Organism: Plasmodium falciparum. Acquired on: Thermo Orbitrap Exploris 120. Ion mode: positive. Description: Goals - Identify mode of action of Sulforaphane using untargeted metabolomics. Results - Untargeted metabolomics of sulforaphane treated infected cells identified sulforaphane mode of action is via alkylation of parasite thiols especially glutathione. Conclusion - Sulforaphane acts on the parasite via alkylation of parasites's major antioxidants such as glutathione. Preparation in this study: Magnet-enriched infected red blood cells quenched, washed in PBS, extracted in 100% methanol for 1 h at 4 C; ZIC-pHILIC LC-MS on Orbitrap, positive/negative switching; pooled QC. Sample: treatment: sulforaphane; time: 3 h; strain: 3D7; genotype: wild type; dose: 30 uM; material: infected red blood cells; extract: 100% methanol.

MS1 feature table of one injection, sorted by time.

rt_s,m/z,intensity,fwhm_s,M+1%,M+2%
134,313.176,2.6e5,17,-,-
135,365.207,4.7e5,47,22,-
135,679.481,3.2e5,11,-,-
135,822.755,2.9e5,10,-,-
135,843.731,2.6e5,15,67,-
135,950.818,2.1e5,7,62,-
136,75.613,1.0e6,19,-,-
136,877.805,7.0e5,15,36,-
136,850.786,5.0e5,14,66,-
136,679.550,4.1e5,94,39,-
136,903.821,3.9e5,14,44,-
136,926.814,2.8e5,13,-,-
136,228.123,2.2e5,16,-,-
137,873.774,5.0e5,15,-,-
137,870.754,4.3e5,15,47,-
138,875.789,7.1e5,15,-,-
138,84.950,6.8e5,5,-,-
138,598.489,4.6e5,9,-,-
138,90.507,4.5e5,5,-,-
138,897.774,3.8e5,13,-,-
138,746.505,2.6e5,6,-,-
139,795.517,4.7e5,6,39,-
139,549.488,4.3e5,9,44,-
140,778.560,1.5e6,9,47,-
140,752.544,1.2e6,9,43,-
140,797.533,9.8e5,9,61,-
140,802.559,5.6e5,10,58,-
140,85.061,3.2e5,8,-,-
140,625.519,2.0e6,9,50,-
140,747.518,2.0e6,9,-,-
140,842.591,1.9e6,10,54,19
140,773.534,1.8e6,9,56,-
140,904.591,1.7e6,12,52,-
140,85.174,1.6e6,9,-,-
140,627.536,1.4e6,10,40,-
140,780.575,1.3e6,9,48,-
140,88.065,1.3e6,9,-,-
140,573.488,1.2e6,9,40,-
140,902.576,1.2e6,13,56,-
140,771.517,1.2e6,10,43,-
140,87.841,1.1e6,11,-,-
140,738.528,1.0e6,9,51,16
140,87.617,9.7e5,10,-,-
140,808.513,9.4e5,15,-,-
140,84.950,8.1e5,5,-,-
140,597.488,8.0e5,10,-,-
140,930.607,7.4e5,13,-,-
140,85.285,7.1e5,8,-,-
140,799.550,6.3e5,8,77,36
140,88.176,5.9e5,9,-,-
140,745.502,5.9e5,8,-,-
140,623.504,5.3e5,9,-,-
140,591.535,5.2e5,9,41,-
140,651.535,5.0e5,8,40,-
140,769.502,4.9e5,8,65,-
140,87.952,4.9e5,8,-,-
140,563.504,4.8e5,8,44,-
140,653.552,4.5e5,9,54,-
140,589.519,4.4e5,7,-,-
140,624.505,4.1e5,7,-,-
140,87.728,3.8e5,8,-,-
140,804.575,3.7e5,7,-,-
140,88.289,3.6e5,6,-,-
140,84.726,3.4e5,7,-,-
140,629.552,3.2e5,10,-,-
140,87.393,3.2e5,7,-,-
140,828.575,2.8e5,7,-,-
141,784.513,1.7e6,14,49,-
141,90.283,9.6e5,12,-,-
141,834.528,7.2e5,10,74,-
141,852.559,6.5e5,9,-,-
141,877.563,4.3e5,6,-,-
141,92.950,3.5e5,6,-,-
141,826.560,3.3e5,7,-,-
141,369.352,3.3e5,7,-,-
141,1028.789,2.0e5,6,-,-
142,878.576,1.2e6,12,41,-
142,339.289,3.1e5,9,-,-
142,861.549,2.4e5,7,-,-
143,854.575,1.7e6,17,49,-
143,606.554,1.2e6,13,-,-
143,655.335,6.8e5,7,-,-
143,809.517,6.3e5,7,-,-
143,931.610,4.8e5,10,-,-
143,90.395,4.1e5,8,-,-
144,632.525,2.2e6,12,45,-
144,87.177,1.4e6,4,-,-
144,654.510,4.9e5,5,-,-
144,688.588,3.6e5,6,-,-
144,928.591,3.2e5,9,-,-
145,658.541,2.2e6,16,54,-
145,429.373,9.3e5,11,-,-
146,654.332,2.0e6,10,-,-
146,692.524,1.4e6,31,-,-
146,760.513,1.4e6,36,41,-
146,662.574,1.1e6,10,-,-
146,933.775,1.0e6,13,65,-
146,684.557,9.7e5,12,-,-
146,682.541,5.4e5,6,-,-
147,950.802,2.1e6,13,67,-
147,804.554,1.5e6,11,-,-
147,752.524,1.5e6,12,-,-
147,755.542,1.4e6,30,-,-
147,538.520,1.4e6,28,-,-
147,686.573,1.2e6,21,-,-
147,670.756,1.2e6,5,-,-
147,657.529,5.7e5,8,-,-
147,901.562,5.7e5,5,-,-
148,610.541,1.3e6,26,36,-
148,391.284,1.3e6,36,-,-
148,830.570,9.0e5,9,44,-
148,820.584,7.3e5,10,-,-
148,824.579,6.7e5,6,-,-
148,823.604,5.9e5,5,-,-
149,771.574,1.6e6,42,-,-
149,666.422,8.0e5,7,-,-
149,447.383,6.5e5,6,-,-
149,84.174,5.7e5,6,-,-
150,728.523,1.6e6,25,-,-
150,87.064,1.6e6,24,-,-
150,84.062,1.4e6,27,-,-
150,86.729,1.4e6,14,-,-
150,636.736,1.2e6,7,-,-
150,89.955,1.2e6,19,-,-
150,778.539,9.8e5,11,-,-
150,89.620,9.6e5,11,-,-
150,777.565,9.5e5,16,-,-
150,645.809,8.7e5,6,-,-
150,798.564,7.5e5,9,-,-
150,539.523,7.2e5,8,-,-
150,86.840,6.0e5,7,-,-
150,676.549,5.8e5,8,-,-
150,612.557,1.1e6,22,-,-
150,818.761,8.7e5,6,-,-
151,695.549,2.1e6,7,-,-
151,795.573,1.9e6,120,-,-
151,768.981,1.9e6,6,-,-
151,763.729,1.6e6,8,-,-
152,614.591,1.5e6,4,-,-
152,724.678,1.3e6,6,-,-
152,631.956,1.1e6,6,-,-
152,780.364,1.1e6,8,-,-
152,725.081,9.2e5,6,-,-
152,728.559,8.7e5,11,-,-
152,678.507,7.7e5,9,-,-
153,698.239,2.0e6,16,-,-
153,81.396,1.8e6,52,-,-
153,656.506,1.6e6,11,-,-
153,646.632,1.5e6,20,-,-
153,797.588,1.4e6,28,-,-
153,87.288,1.2e6,51,-,-
153,705.526,1.1e6,48,-,-
153,751.547,9.8e5,19,-,-
153,743.578,8.5e5,48,-,-
153,729.527,8.0e5,14,-,-
153,81.507,7.3e5,11,-,-
154,734.462,1.8e6,21,-,-
154,654.515,1.5e6,6,-,-
154,669.923,1.4e6,8,-,-
154,719.703,1.3e6,8,-,-
154,698.440,1.3e6,8,-,-
154,757.976,1.1e6,7,-,-
155,614.490,1.9e6,7,-,-
155,624.395,1.6e6,11,-,-
155,768.589,1.5e6,41,-,-
155,614.390,1.2e6,7,-,-
155,769.107,1.2e6,6,-,-
155,716.559,1.1e6,49,-,-
155,807.756,9.9e5,8,-,-
155,708.445,9.4e5,6,-,-
156,715.005,2.1e6,19,-,-
156,729.681,2.1e6,20,-,-
156,646.409,2.0e6,26,-,-
156,660.973,1.9e6,28,130,-
156,754.029,1.8e6,11,-,-
156,628.215,1.6e6,11,-,-
156,752.723,1.3e6,16,-,-
157,652.413,2.2e6,9,-,-
157,705.222,2.2e6,28,-,-
157,676.206,2.2e6,12,-,-
157,907.849,1.8e6,7,-,-
157,636.736,1.7e6,16,-,-
157,742.573,1.6e6,71,-,-
157,660.417,1.5e6,6,-,-
157,705.557,1.3e6,16,-,-
157,744.245,1.2e6,9,-,-
157,614.691,1.2e6,7,-,-
157,739.353,1.2e6,8,-,-
157,778.598,1.1e6,12,-,-
157,676.547,1.1e6,6,-,-
157,686.433,1.1e6,9,-,-
157,639.576,8.6e5,23,-,-
158,649.510,2.2e6,33,120,-
158,636.314,2.2e6,7,-,-
158,627.899,2.2e6,13,-,-
158,656.081,2.2e6,9,-,-
158,648.319,2.1e6,25,-,-
158,730.459,2.0e6,9,-,-
158,710.448,1.9e6,18,-,-
158,736.212,1.8e6,11,-,-
